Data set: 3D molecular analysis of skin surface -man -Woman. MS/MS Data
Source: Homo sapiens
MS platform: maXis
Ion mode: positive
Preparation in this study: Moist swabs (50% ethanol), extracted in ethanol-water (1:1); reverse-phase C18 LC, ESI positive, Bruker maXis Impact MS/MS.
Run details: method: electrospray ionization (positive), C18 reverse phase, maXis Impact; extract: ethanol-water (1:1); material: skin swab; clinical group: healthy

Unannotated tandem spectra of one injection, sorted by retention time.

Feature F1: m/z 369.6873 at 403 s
{"peak_mz": [135.0016, 147.9513, 187.0246, 201.0277, 215.1422, 251.0867, 263.2236, 283.2572, 308.1784, 324.3223, 325.3294, 327.1967, 367.2703, 367.3725], "RelativeIntensity": [468, 531, 489, 574, 563, 521, 606, 840, 510, 840, 829, 468, 999, 510]}

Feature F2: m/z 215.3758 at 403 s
{"peak_mz": [125.0981, 141.0406, 151.1383, 174.9897, 194.0433, 210.0111, 210.1120], "RelativeIntensity": [999, 581, 745, 836, 690, 164, 145]}

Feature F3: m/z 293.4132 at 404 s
{"peak_mz": [100.0105, 117.0157, 151.1162, 160.1322, 161.1351, 162.1216, 163.1084, 225.1267, 274.2165, 291.1057, 291.1363], "RelativeIntensity": [203, 76, 167, 999, 695, 35, 254, 183, 228, 132, 243]}

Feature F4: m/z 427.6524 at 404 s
{"peak_mz": [97.1015, 199.1337, 248.9776, 288.9137, 309.9759, 311.2944, 312.2992, 315.1639, 351.3189, 370.0501, 385.1652, 412.3263, 419.6747, 425.7710], "RelativeIntensity": [151, 151, 127, 171, 136, 999, 281, 127, 163, 136, 124, 130, 148, 145]}

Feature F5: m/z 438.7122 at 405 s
{"peak_mz": [100.9798, 103.0393, 139.1098, 163.1110, 174.9817, 253.1480, 297.2476, 300.9532, 301.2328, 315.1745, 338.3413, 391.1779, 402.2489, 437.1747], "RelativeIntensity": [910, 928, 839, 518, 696, 678, 696, 999, 464, 553, 696, 696, 999, 678]}

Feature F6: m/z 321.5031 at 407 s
{"peak_mz": [97.0191, 169.1080, 209.0376, 217.1690, 234.9207, 253.9305, 285.1690, 304.1541, 319.1355, 319.1781, 319.2203], "RelativeIntensity": [744, 914, 701, 701, 531, 999, 510, 956, 659, 807, 637]}

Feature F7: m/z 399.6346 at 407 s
{"peak_mz": [140.0382, 202.8114, 217.1133, 262.9911, 299.1749, 304.9978, 311.2908, 312.1092, 319.2848, 324.3347, 334.1606, 351.8448, 380.0518, 397.2798], "RelativeIntensity": [677, 886, 629, 806, 645, 999, 661, 902, 789, 709, 629, 645, 645, 822]}

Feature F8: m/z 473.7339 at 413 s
{"peak_mz": [135.0061, 149.0591, 164.0956, 203.1003, 211.1165, 218.2021, 234.2319, 271.1971, 315.2873, 360.3855, 371.7741, 375.9940, 411.8656, 471.9485], "RelativeIntensity": [764, 661, 573, 999, 735, 691, 632, 647, 587, 603, 587, 838, 603, 676]}

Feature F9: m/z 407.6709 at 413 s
{"peak_mz": [133.0848, 202.9728, 221.1300, 227.9566, 228.0828, 257.2476, 261.1841, 284.1987, 341.2659, 343.2956, 346.3063, 349.1741, 350.1711, 405.2547], "RelativeIntensity": [636, 835, 854, 618, 926, 690, 999, 726, 926, 618, 744, 726, 726, 618]}

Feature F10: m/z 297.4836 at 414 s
{"peak_mz": [97.1013, 104.1426, 115.1080, 133.0873, 156.1511, 166.7925, 181.0598, 211.0180, 219.2110, 249.2001, 256.0394, 257.2531, 295.2064], "RelativeIntensity": [594, 782, 72, 622, 912, 449, 811, 232, 724, 463, 507, 999, 507]}

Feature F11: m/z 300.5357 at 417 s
{"peak_mz": [109.0972, 111.1179, 132.0201, 147.0765, 193.1545, 210.0022, 239.2366, 245.8919, 266.2596, 281.2517, 283.2631, 284.2658, 297.9613], "RelativeIntensity": [980, 538, 576, 768, 711, 999, 576, 711, 788, 673, 845, 519, 403]}

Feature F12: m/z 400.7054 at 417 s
{"peak_mz": [95.0869, 119.0885, 219.9306, 233.8028, 260.1114, 287.7042, 293.2002, 308.9888, 311.2913, 311.3398, 312.3005, 313.3062, 316.0225, 399.1623], "RelativeIntensity": [235, 201, 186, 235, 274, 308, 210, 176, 999, 191, 274, 210, 171, 186]}

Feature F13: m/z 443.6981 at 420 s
{"peak_mz": [153.1478, 307.1554, 314.9975, 324.1660, 348.2451, 358.2320, 377.1868, 383.3318, 385.2467, 399.7267, 416.2334, 432.8837, 441.2101, 441.2758], "RelativeIntensity": [388, 444, 777, 999, 425, 813, 592, 573, 813, 962, 573, 813, 832, 906]}

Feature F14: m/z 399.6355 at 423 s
{"peak_mz": [129.0471, 158.9706, 173.0083, 234.0341, 247.9239, 248.1526, 310.3122, 311.2930, 312.2946, 337.1565, 339.2606, 381.2959, 397.2845, 397.7684], "RelativeIntensity": [429, 385, 377, 368, 368, 614, 359, 999, 403, 359, 403, 368, 447, 368]}

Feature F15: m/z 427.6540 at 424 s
{"peak_mz": [116.0837, 142.9443, 189.0379, 247.1918, 276.8653, 279.0178, 296.1479, 311.2925, 326.2044, 343.2151, 366.2828, 384.1901, 407.9472, 425.3552], "RelativeIntensity": [504, 504, 431, 486, 431, 458, 486, 999, 385, 394, 376, 366, 394, 385]}

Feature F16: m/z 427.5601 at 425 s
{"peak_mz": [135.0131, 142.9441, 151.0942, 171.0982, 185.1302, 203.8610, 225.2614, 228.0709, 247.0101, 255.1843, 280.0587, 307.8535, 311.2949, 359.0312], "RelativeIntensity": [618, 714, 571, 682, 698, 571, 666, 618, 650, 602, 698, 666, 793, 999]}

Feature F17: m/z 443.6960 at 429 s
{"peak_mz": [121.0681, 135.0756, 160.0588, 258.9388, 301.2055, 311.2928, 312.2958, 372.9725, 399.8190, 403.4432, 404.2868, 421.2172, 441.2821, 441.7544], "RelativeIntensity": [731, 660, 642, 999, 785, 749, 785, 696, 660, 785, 660, 910, 838, 785]}

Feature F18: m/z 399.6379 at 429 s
{"peak_mz": [137.1436, 169.1056, 177.1306, 247.0135, 279.2372, 283.2341, 285.1693, 293.2109, 295.8843, 310.1058, 311.2934, 332.9365, 379.7846, 397.2930], "RelativeIntensity": [927, 714, 457, 600, 671, 571, 485, 428, 485, 999, 485, 457, 728, 442]}

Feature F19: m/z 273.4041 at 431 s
{"peak_mz": [105.0787, 212.2193, 229.2169, 230.2199, 235.2408, 254.2475, 271.0661, 271.2234, 271.2561], "RelativeIntensity": [304, 192, 296, 999, 376, 471, 104, 232, 280]}

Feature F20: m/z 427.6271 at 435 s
{"peak_mz": [109.9529, 151.0977, 170.1107, 226.9576, 241.2503, 273.0326, 307.1871, 315.3546, 325.2633, 347.3139, 348.3280, 361.1717, 367.1892, 367.2502], "RelativeIntensity": [455, 947, 291, 313, 276, 358, 343, 291, 276, 999, 507, 358, 395, 306]}

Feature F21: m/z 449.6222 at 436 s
{"peak_mz": [151.9906, 222.1372, 277.9055, 289.7665, 314.9944, 362.9017, 369.2936, 370.0157, 387.9580, 411.3654, 412.3627, 433.3402, 447.2782, 447.3371], "RelativeIntensity": [245, 331, 278, 298, 271, 265, 999, 265, 318, 311, 337, 238, 298, 298]}

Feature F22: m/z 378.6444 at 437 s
{"peak_mz": [128.8325, 207.1005, 255.2636, 310.7188, 311.2485, 312.9778, 316.6665, 321.0324, 322.0205, 343.8229, 362.3369, 366.0196, 373.0910, 376.1445], "RelativeIntensity": [559, 609, 779, 711, 576, 609, 847, 576, 474, 643, 677, 609, 999, 576]}

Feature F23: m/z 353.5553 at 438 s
{"peak_mz": [109.0971, 181.1161, 198.2194, 212.1961, 240.2407, 249.7534, 268.2696, 274.0846, 279.0107, 295.1212, 303.3044, 313.2894, 338.3425, 351.2866], "RelativeIntensity": [108, 130, 133, 115, 120, 110, 128, 125, 128, 108, 265, 128, 999, 133]}

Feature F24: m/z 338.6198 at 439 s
{"peak_mz": [97.1015, 111.0068, 135.0028, 181.1538, 268.2567, 271.0172, 283.2740, 286.9221, 299.2125, 303.3123, 314.1299, 322.3268, 328.8360, 337.1003], "RelativeIntensity": [727, 696, 666, 651, 666, 802, 575, 636, 833, 711, 939, 999, 666, 575]}

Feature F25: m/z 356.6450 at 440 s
{"peak_mz": [165.1909, 220.9438, 226.2120, 240.2298, 280.1419, 289.9223, 295.2821, 313.2702, 314.3045, 321.3102, 322.3207, 331.3005, 338.3403, 339.3445], "RelativeIntensity": [128, 152, 117, 155, 117, 120, 144, 117, 136, 406, 120, 136, 999, 305]}

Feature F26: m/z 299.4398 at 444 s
{"peak_mz": [86.9543, 90.9790, 109.0889, 173.1497, 181.1618, 238.2316, 242.8289, 254.1684, 256.2405, 261.2197, 263.2365, 272.2238, 281.1819, 293.1834], "RelativeIntensity": [696, 713, 713, 910, 999, 785, 375, 660, 464, 589, 785, 517, 464, 250]}

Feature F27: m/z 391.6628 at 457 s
{"peak_mz": [125.0603, 134.0855, 194.9144, 195.1228, 196.1273, 197.2210, 239.2307, 251.0507, 277.6967, 325.0805, 325.2204, 333.1469, 349.6988, 373.1913], "RelativeIntensity": [634, 634, 634, 523, 999, 619, 539, 872, 619, 539, 587, 761, 888, 571]}

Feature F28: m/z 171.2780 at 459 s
{"peak_mz": [98.9608, 111.1116, 156.0991], "RelativeIntensity": [718, 999, 824]}

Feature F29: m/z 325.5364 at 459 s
{"peak_mz": [127.8746, 163.0576, 164.1135, 176.0649, 180.0495, 201.1742, 214.0549, 243.9492, 285.2764, 307.2777, 312.3270, 313.2066, 315.8352], "RelativeIntensity": [701, 596, 648, 859, 771, 841, 351, 526, 613, 789, 946, 999, 508]}

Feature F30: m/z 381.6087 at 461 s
{"peak_mz": [115.0824, 142.9368, 175.1499, 262.1751, 308.0415, 313.0514, 313.2076, 331.2244, 341.6974, 343.2289, 358.6575, 379.0862, 379.2694, 379.3432], "RelativeIntensity": [493, 670, 725, 547, 862, 534, 999, 465, 547, 588, 547, 547, 616, 643]}

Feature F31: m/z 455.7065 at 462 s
{"peak_mz": [173.1284, 252.9863, 283.2669, 300.9803, 367.2497, 385.1295, 409.2612, 413.1987, 418.2651, 418.3303, 445.7430, 447.2269, 453.2932, 453.3271], "RelativeIntensity": [650, 587, 745, 587, 571, 603, 571, 587, 809, 555, 714, 618, 571, 999]}

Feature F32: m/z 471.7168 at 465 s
{"peak_mz": [145.1023, 151.0623, 206.9803, 270.9711, 281.1016, 303.0620, 380.2300, 404.1742, 421.3390, 422.0866, 431.9738, 469.3230, 469.3568, 469.3871], "RelativeIntensity": [780, 643, 534, 999, 753, 534, 616, 643, 589, 698, 589, 917, 684, 616]}

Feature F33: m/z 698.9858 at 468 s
{"peak_mz": [288.9208, 348.8068, 436.8467, 675.4108, 675.7490, 676.0870, 676.4091, 685.0073, 687.6237, 694.9517, 695.4446, 696.2427, 696.4509, 696.9200], "RelativeIntensity": [468, 360, 392, 999, 632, 436, 354, 348, 379, 493, 816, 405, 360, 354]}

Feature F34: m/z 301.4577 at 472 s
{"peak_mz": [158.1216, 162.9028, 221.2279, 234.1074, 240.2380, 257.2543, 258.1965, 258.2490, 259.2557, 261.1909, 273.0681, 276.2795], "RelativeIntensity": [478, 608, 565, 594, 608, 999, 550, 608, 174, 188, 565, 796]}

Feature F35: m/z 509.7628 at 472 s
{"peak_mz": [133.0784, 142.0655, 257.2383, 263.1978, 267.7097, 365.2744, 368.2844, 453.3577, 467.1560, 485.2852, 492.3581, 507.2530, 507.3210, 507.3624], "RelativeIntensity": [533, 533, 420, 408, 408, 647, 500, 477, 454, 465, 590, 477, 999, 465]}

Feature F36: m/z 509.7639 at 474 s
{"peak_mz": [184.8948, 202.9842, 203.1685, 211.1600, 250.1121, 283.1768, 327.2037, 354.2409, 383.3167, 427.3347, 443.2773, 467.1858, 467.3449, 495.3597], "RelativeIntensity": [862, 685, 764, 960, 999, 803, 862, 980, 744, 980, 685, 803, 705, 842]}

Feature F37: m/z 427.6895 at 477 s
{"peak_mz": [119.0844, 161.0697, 200.9093, 209.0522, 213.0409, 256.7346, 321.2005, 324.3351, 343.1745, 359.0315, 372.8495, 403.0517, 425.2831, 425.3676], "RelativeIntensity": [767, 999, 874, 660, 874, 607, 696, 607, 785, 642, 607, 607, 660, 696]}

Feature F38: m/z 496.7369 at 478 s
{"peak_mz": [135.1172, 159.1891, 227.1317, 243.1157, 283.2877, 285.1827, 356.7583, 442.3358, 452.8285, 466.7736, 485.8378, 493.3439, 494.3158, 495.1920], "RelativeIntensity": [807, 922, 826, 980, 807, 903, 807, 884, 961, 999, 941, 807, 903, 788]}

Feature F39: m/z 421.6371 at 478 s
{"peak_mz": [142.9895, 214.0174, 219.0290, 249.1254, 283.2676, 288.9241, 316.2317, 327.2976, 355.3243, 358.1914, 372.1392, 419.1414, 419.2636, 419.3451], "RelativeIntensity": [999, 714, 888, 492, 492, 777, 698, 793, 555, 507, 523, 555, 587, 587]}

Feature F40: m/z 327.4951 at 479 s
{"peak_mz": [121.1009, 134.0186, 135.0062, 157.1025, 196.1774, 198.0684, 213.1769, 233.1859, 266.2516, 267.2671, 280.0920, 289.1640, 292.8565, 296.3702], "RelativeIntensity": [999, 699, 616, 799, 583, 666, 883, 616, 583, 899, 799, 666, 599, 866]}

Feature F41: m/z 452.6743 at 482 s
{"peak_mz": [173.0843, 231.0249, 270.9943, 291.2314, 296.2402, 313.1787, 321.2288, 330.2771, 377.2453, 382.3013, 383.2964, 447.2531, 449.3297, 450.2790], "RelativeIntensity": [563, 398, 407, 407, 543, 407, 417, 456, 465, 999, 407, 504, 475, 504]}

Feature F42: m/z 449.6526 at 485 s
{"peak_mz": [134.0969, 140.9956, 146.0289, 221.1449, 283.1635, 304.2338, 328.8647, 340.7423, 341.9663, 373.2641, 381.2917, 384.3066, 447.1013, 447.3033], "RelativeIntensity": [359, 248, 281, 235, 405, 346, 248, 242, 372, 261, 999, 274, 248, 274]}

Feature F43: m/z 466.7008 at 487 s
{"peak_mz": [127.9467, 133.9634, 137.0736, 147.1152, 159.1012, 195.1227, 199.1450, 330.9318, 403.2870, 446.3913, 463.7866, 464.2364, 464.4079, 465.1728], "RelativeIntensity": [656, 718, 609, 718, 562, 625, 874, 578, 562, 625, 796, 640, 780, 999]}

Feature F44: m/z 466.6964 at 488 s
{"peak_mz": [135.0084, 140.1393, 147.1175, 161.1300, 217.1044, 258.0683, 263.1652, 284.1517, 430.2842, 449.3376, 453.2893, 463.7952, 464.2360, 464.3732], "RelativeIntensity": [725, 999, 561, 602, 739, 643, 506, 657, 671, 643, 712, 684, 574, 671]}

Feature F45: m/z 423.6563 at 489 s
{"peak_mz": [170.9782, 220.9317, 251.0345, 270.9807, 287.2249, 291.0849, 293.2272, 344.1104, 355.2446, 357.1219, 385.2231, 420.2938, 422.0323], "RelativeIntensity": [808, 531, 808, 680, 808, 701, 382, 935, 638, 659, 723, 297, 999]}

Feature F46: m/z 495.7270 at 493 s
{"peak_mz": [226.9514, 243.1077, 283.2168, 307.9929, 326.1786, 362.9265, 430.9199, 438.2357, 453.3372, 453.4163, 455.3544, 464.2960, 493.2516, 493.3460], "RelativeIntensity": [325, 305, 286, 254, 337, 433, 458, 312, 999, 299, 382, 286, 286, 560]}

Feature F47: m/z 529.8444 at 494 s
{"peak_mz": [170.0794, 260.9525, 361.2129, 396.9948, 425.3420, 470.3583, 487.0478, 495.3046, 509.3737, 513.3962, 513.8827, 526.2319, 527.2821, 528.3434], "RelativeIntensity": [786, 885, 754, 819, 704, 803, 950, 835, 999, 819, 917, 770, 737, 754]}

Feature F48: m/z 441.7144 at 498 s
{"peak_mz": [161.9138, 191.7965, 207.1320, 270.9678, 306.8941, 338.9597, 355.2787, 375.3231, 381.3209, 381.6745, 436.8126, 439.2567, 439.2859, 439.3193], "RelativeIntensity": [439, 959, 839, 639, 739, 859, 599, 719, 579, 719, 599, 419, 999, 799]}

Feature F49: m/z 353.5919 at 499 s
{"peak_mz": [114.9758, 128.9543, 142.1245, 180.9848, 202.9839, 253.2743, 271.2428, 281.1180, 312.6819, 313.2868, 321.3102, 331.3025, 332.3116, 351.2177], "RelativeIntensity": [532, 725, 886, 500, 516, 725, 741, 596, 564, 999, 596, 805, 773, 661]}

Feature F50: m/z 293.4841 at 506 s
{"peak_mz": [90.9752, 98.1038, 140.1088, 142.1247, 158.1240, 158.9638, 160.1329, 161.1335, 226.9438, 273.2357, 274.2132, 274.2429, 275.2420, 291.1532], "RelativeIntensity": [142, 145, 126, 128, 115, 134, 999, 112, 120, 156, 202, 96, 131, 109]}

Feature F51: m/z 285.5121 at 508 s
{"peak_mz": [113.1340, 117.9581, 135.0039, 173.0974, 215.1947, 237.2700, 251.2620, 252.1932, 253.3033], "RelativeIntensity": [923, 999, 584, 584, 961, 94, 264, 188, 339]}

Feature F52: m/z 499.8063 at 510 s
{"peak_mz": [115.9722, 123.9416, 168.9995, 184.8868, 226.9504, 238.9508, 268.1298, 273.1622, 299.2474, 301.0604, 381.3835, 398.1617, 430.8999, 497.3413], "RelativeIntensity": [266, 280, 346, 273, 999, 266, 333, 300, 313, 306, 380, 380, 293, 286]}

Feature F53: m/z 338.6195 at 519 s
{"peak_mz": [128.1086, 129.9866, 135.0022, 135.1170, 142.1293, 149.1319, 170.1521, 171.1474, 188.8106, 200.1595, 262.1914, 269.1337, 321.3098, 322.3061], "RelativeIntensity": [178, 213, 382, 284, 186, 293, 320, 195, 213, 275, 200, 244, 999, 346]}

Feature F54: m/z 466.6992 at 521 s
{"peak_mz": [213.1418, 226.9484, 243.9397, 279.8420, 354.3380, 395.3358, 396.9196, 400.2878, 406.4129, 430.9116, 455.3289, 463.7731, 464.2787, 465.1580], "RelativeIntensity": [409, 988, 454, 704, 522, 409, 579, 704, 613, 999, 409, 886, 522, 432]}

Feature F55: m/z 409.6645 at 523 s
{"peak_mz": [118.0920, 250.1687, 261.0203, 267.2833, 270.9717, 270.9852, 316.9747, 343.9559, 347.9856, 362.6553, 395.3756, 399.9697, 404.9346, 407.2145], "RelativeIntensity": [851, 648, 758, 758, 722, 999, 629, 648, 722, 832, 814, 703, 629, 796]}

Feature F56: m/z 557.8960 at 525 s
{"peak_mz": [158.9743, 190.9215, 227.9597, 286.9489, 424.8953, 515.9101, 538.6729, 547.3607, 551.3848, 554.3906, 554.8854, 555.3094, 555.3707, 556.3900], "RelativeIntensity": [760, 510, 573, 448, 583, 427, 541, 458, 531, 666, 510, 500, 999, 437]}

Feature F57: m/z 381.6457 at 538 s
{"peak_mz": [158.9656, 161.8303, 175.8379, 193.1269, 226.9575, 285.9353, 314.9998, 341.8595, 342.1281, 376.0442, 378.6605, 379.4584], "RelativeIntensity": [522, 136, 431, 613, 500, 727, 727, 999, 681, 272, 272, 250]}

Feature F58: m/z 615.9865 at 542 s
{"peak_mz": [226.9466, 265.0625, 315.0005, 383.4364, 401.8768, 459.4253, 477.3575, 519.6299, 582.9041, 612.4230, 612.4371, 612.6625, 613.3412, 613.9385], "RelativeIntensity": [558, 506, 584, 687, 519, 597, 999, 636, 545, 597, 778, 636, 908, 532]}

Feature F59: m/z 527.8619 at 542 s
{"peak_mz": [221.0733, 256.9568, 321.8592, 377.1012, 389.8597, 471.9958, 491.2887, 497.8145, 499.8851, 524.2432, 525.1728, 525.2856, 525.3257, 526.3406], "RelativeIntensity": [185, 206, 486, 185, 227, 180, 243, 248, 190, 206, 301, 999, 254, 201]}

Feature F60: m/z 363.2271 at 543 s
{"peak_mz": [84.9273, 158.9644, 160.8497, 167.0856, 226.9492, 226.9872, 227.9522, 228.9577, 307.9333, 361.1089, 361.1474, 361.2657, 361.3716, 363.2318], "RelativeIntensity": [221, 255, 191, 123, 999, 149, 213, 145, 208, 183, 617, 136, 230, 170]}

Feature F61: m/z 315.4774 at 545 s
{"peak_mz": [76.9896, 167.1170, 189.1255, 202.1210, 254.2670, 257.2482, 290.9534, 313.2093], "RelativeIntensity": [410, 737, 328, 721, 328, 540, 426, 999]}

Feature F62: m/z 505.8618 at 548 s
{"peak_mz": [125.1557, 127.1429, 135.0042, 142.1634, 197.2247, 198.2276, 255.2652, 303.1413, 313.3006, 368.8755, 372.3476, 438.2311, 460.2064, 504.2899], "RelativeIntensity": [375, 230, 272, 236, 478, 502, 999, 236, 466, 230, 272, 490, 254, 272]}

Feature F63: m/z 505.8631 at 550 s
{"peak_mz": [117.0898, 125.1336, 175.0869, 197.2230, 215.8662, 233.1745, 255.2688, 256.2817, 270.9789, 312.9847, 313.3125, 313.9781, 417.2530, 504.3008], "RelativeIntensity": [308, 261, 383, 273, 261, 343, 999, 296, 378, 314, 749, 302, 337, 511]}

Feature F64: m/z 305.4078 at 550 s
{"peak_mz": [177.0509, 233.1249, 236.1601, 265.1343, 291.0376, 303.1051], "RelativeIntensity": [459, 345, 402, 540, 494, 999]}

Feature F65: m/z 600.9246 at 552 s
{"peak_mz": [159.0112, 189.1475, 226.9871, 271.0189, 297.3033, 317.2346, 318.2219, 395.4356, 431.0062, 438.2548, 567.5045, 567.9984, 598.1194, 598.4924], "RelativeIntensity": [414, 414, 723, 552, 406, 414, 398, 999, 430, 439, 690, 772, 439, 406]}

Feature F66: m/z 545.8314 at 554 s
{"peak_mz": [135.0561, 226.9567, 261.2325, 271.0807, 271.2176, 293.3277, 411.0061, 477.1099, 481.4398, 503.4177, 527.1306, 543.0931, 543.5820, 544.1370], "RelativeIntensity": [519, 441, 646, 999, 441, 372, 450, 401, 411, 636, 539, 431, 636, 411]}

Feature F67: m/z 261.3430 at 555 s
{"peak_mz": [134.0290, 135.1509, 162.8281, 173.1636, 195.7758, 214.8999, 228.8649, 259.1955], "RelativeIntensity": [541, 874, 999, 583, 603, 375, 479, 666]}

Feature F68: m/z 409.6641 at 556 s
{"peak_mz": [135.0502, 198.0627, 228.0343, 271.0769, 272.0868, 272.2739, 297.0027, 298.0083, 322.9743, 335.4073, 339.2727, 353.2769, 371.2881, 407.5002], "RelativeIntensity": [999, 467, 446, 425, 467, 351, 340, 382, 340, 340, 574, 457, 372, 446]}

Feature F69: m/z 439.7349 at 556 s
{"peak_mz": [135.0492, 171.1195, 211.1536, 218.9942, 227.0318, 262.9969, 286.1711, 310.0959, 370.0124, 382.2879, 437.3416, 437.3922, 437.6579], "RelativeIntensity": [179, 174, 92, 169, 179, 208, 193, 72, 140, 116, 101, 999, 198]}

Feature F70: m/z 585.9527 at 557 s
{"peak_mz": [226.9917, 243.9736, 264.9934, 271.0272, 379.8552, 383.0610, 430.9875, 469.0592, 511.0552, 526.3893, 554.4625, 582.4533, 582.9432, 583.0516], "RelativeIntensity": [571, 571, 428, 999, 461, 560, 461, 395, 406, 395, 417, 439, 461, 450]}

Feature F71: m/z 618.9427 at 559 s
{"peak_mz": [94.8950, 197.9730, 217.1014, 223.0987, 270.9830, 279.2035, 308.9293, 352.0013, 363.2156, 446.8739, 534.8654, 573.9120, 616.3428, 617.4281], "RelativeIntensity": [257, 247, 257, 233, 238, 214, 219, 214, 243, 224, 224, 214, 300, 999]}

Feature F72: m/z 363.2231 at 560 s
{"peak_mz": [90.9808, 134.9989, 158.8424, 158.9628, 225.8675, 226.9492, 227.9568, 230.0365, 250.0833, 252.8785, 333.8581, 361.1110, 361.1488, 361.2466], "RelativeIntensity": [119, 125, 119, 207, 87, 999, 98, 95, 98, 127, 98, 74, 106, 85]}

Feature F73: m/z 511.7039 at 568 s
{"peak_mz": [135.0014, 135.1217, 142.9361, 175.0290, 186.0543, 226.9503, 309.9863, 332.9199, 443.3148, 469.3268, 482.3047, 509.2521, 509.2618, 509.2759], "RelativeIntensity": [233, 270, 999, 245, 282, 300, 294, 208, 227, 288, 245, 245, 208, 245]}

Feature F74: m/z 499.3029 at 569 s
{"peak_mz": [167.0729, 225.0494, 226.9491, 227.9536, 294.9367, 362.9266, 391.3901, 433.2080, 463.2722, 468.3000, 480.4322, 497.2816, 497.3332, 497.3946], "RelativeIntensity": [121, 124, 999, 149, 129, 138, 129, 121, 132, 129, 127, 127, 152, 127]}

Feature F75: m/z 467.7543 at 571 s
{"peak_mz": [129.9869, 198.8926, 200.8473, 226.9497, 265.9605, 299.2579, 306.3024, 354.0354, 368.8880, 382.3206, 404.3468, 465.2877, 465.3606, 465.3950], "RelativeIntensity": [309, 309, 333, 349, 999, 373, 325, 349, 317, 333, 325, 293, 293, 317]}

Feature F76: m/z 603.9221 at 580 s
{"peak_mz": [158.9611, 226.9566, 309.1529, 317.1674, 354.0457, 430.4077, 430.9138, 469.9258, 469.9598, 600.9116, 601.4373, 601.7605, 602.3756, 603.9273], "RelativeIntensity": [685, 534, 396, 484, 371, 320, 377, 698, 314, 295, 685, 320, 308, 999]}

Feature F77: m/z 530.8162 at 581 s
{"peak_mz": [155.9918, 158.9627, 193.0822, 226.9450, 244.1381, 318.9142, 338.2159, 381.7980, 397.8908, 409.1881, 419.2335, 497.3173, 528.4379, 529.3035], "RelativeIntensity": [620, 999, 459, 551, 609, 517, 505, 448, 540, 448, 505, 540, 528, 459]}

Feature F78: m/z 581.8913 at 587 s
{"peak_mz": [112.8800, 128.9521, 135.0013, 164.9197, 227.9565, 245.9447, 444.8699, 446.8905, 447.9054, 567.4529, 572.4542, 579.2956, 579.3439, 580.3495], "RelativeIntensity": [495, 435, 485, 435, 465, 495, 425, 435, 801, 683, 564, 514, 999, 435]}

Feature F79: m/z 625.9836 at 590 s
{"peak_mz": [119.0822, 219.9220, 226.9548, 270.9650, 270.9879, 404.1188, 447.2196, 486.2808, 490.8761, 542.9623, 593.9498, 610.9178, 622.4736, 623.9884], "RelativeIntensity": [646, 661, 676, 661, 764, 646, 735, 632, 999, 720, 690, 676, 837, 867]}

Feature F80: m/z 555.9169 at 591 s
{"peak_mz": [155.0968, 202.9845, 253.0660, 353.9119, 354.9006, 361.1040, 430.9166, 512.8065, 548.8239, 552.3689, 552.8721, 553.4141, 553.9450, 554.3633], "RelativeIntensity": [500, 559, 400, 450, 410, 450, 430, 410, 620, 430, 430, 699, 510, 999]}

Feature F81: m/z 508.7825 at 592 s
{"peak_mz": [195.2341, 295.1115, 305.1649, 333.9537, 381.3216, 399.1947, 411.8865, 412.9532, 444.8709, 451.8723, 479.0865, 497.3149, 497.3859, 506.3396], "RelativeIntensity": [731, 802, 660, 606, 660, 677, 731, 856, 945, 624, 910, 999, 749, 624]}

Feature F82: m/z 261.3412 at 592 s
{"peak_mz": [190.8915, 195.0118, 210.7875, 243.0585, 247.0448, 259.0836, 259.1149, 259.2302], "RelativeIntensity": [722, 500, 666, 597, 694, 624, 999, 624]}

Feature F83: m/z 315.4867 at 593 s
{"peak_mz": [158.9633, 222.9892, 245.0601, 268.2570, 275.1862, 278.0085, 293.0645, 313.2106, 313.2359], "RelativeIntensity": [602, 507, 808, 539, 222, 428, 523, 999, 777]}

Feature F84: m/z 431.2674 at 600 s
{"peak_mz": [158.0115, 158.9640, 219.0731, 226.2569, 226.9500, 250.8742, 270.8764, 283.2641, 294.9541, 296.8945, 320.8581, 429.2454, 429.3154], "RelativeIntensity": [90, 315, 105, 152, 999, 148, 80, 166, 130, 130, 119, 123, 87]}

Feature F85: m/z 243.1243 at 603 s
{"peak_mz": [106.9523, 135.0084, 162.9027, 199.1169, 241.1699], "RelativeIntensity": [999, 100, 77, 323, 207]}

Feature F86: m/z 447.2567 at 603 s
{"peak_mz": [242.9203, 245.0629, 310.0389, 310.9143, 311.9194, 349.1780, 356.3108, 363.9408, 375.0921, 378.8930, 380.8939, 381.2949, 382.3163, 405.0467], "RelativeIntensity": [999, 264, 273, 820, 368, 349, 283, 292, 311, 283, 415, 386, 424, 226]}

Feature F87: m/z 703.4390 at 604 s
{"peak_mz": [226.9499, 242.9337, 362.9255, 389.2436, 430.9026, 431.9153, 432.9123, 460.7870, 498.8896, 525.4241, 566.8920, 659.8105, 665.3616, 701.5503], "RelativeIntensity": [276, 208, 290, 174, 696, 372, 164, 164, 266, 167, 239, 184, 184, 999]}

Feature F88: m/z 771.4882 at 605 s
{"peak_mz": [89.9004, 129.0605, 226.9489, 242.9202, 280.7977, 427.2559, 430.9137, 431.9194, 483.9045, 499.9211, 634.8710, 702.8640, 768.2275, 771.4835], "RelativeIntensity": [137, 166, 999, 137, 140, 137, 272, 140, 146, 189, 329, 195, 143, 252]}

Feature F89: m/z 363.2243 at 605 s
{"peak_mz": [158.9611, 226.9529, 227.9533, 294.9329, 316.0327, 361.0992, 361.1432, 361.2391], "RelativeIntensity": [999, 470, 193, 150, 60, 169, 427, 138]}

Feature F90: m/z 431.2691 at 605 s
{"peak_mz": [90.9770, 148.9959, 158.9627, 221.2780, 226.9514, 227.9540, 246.1009, 319.0536, 362.9545, 366.0957, 397.2368, 429.2697, 429.3438, 431.2656], "RelativeIntensity": [131, 110, 397, 107, 999, 101, 101, 128, 176, 113, 182, 146, 152, 107]}

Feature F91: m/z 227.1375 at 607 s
{"peak_mz": [90.9808, 139.0699, 145.9736, 158.9614, 159.0960, 161.9721, 162.9763, 169.0743, 171.1007, 182.0867, 185.1087, 186.1086, 198.1214, 202.0386], "RelativeIntensity": [593, 458, 458, 999, 427, 552, 645, 416, 531, 541, 510, 427, 593, 448]}
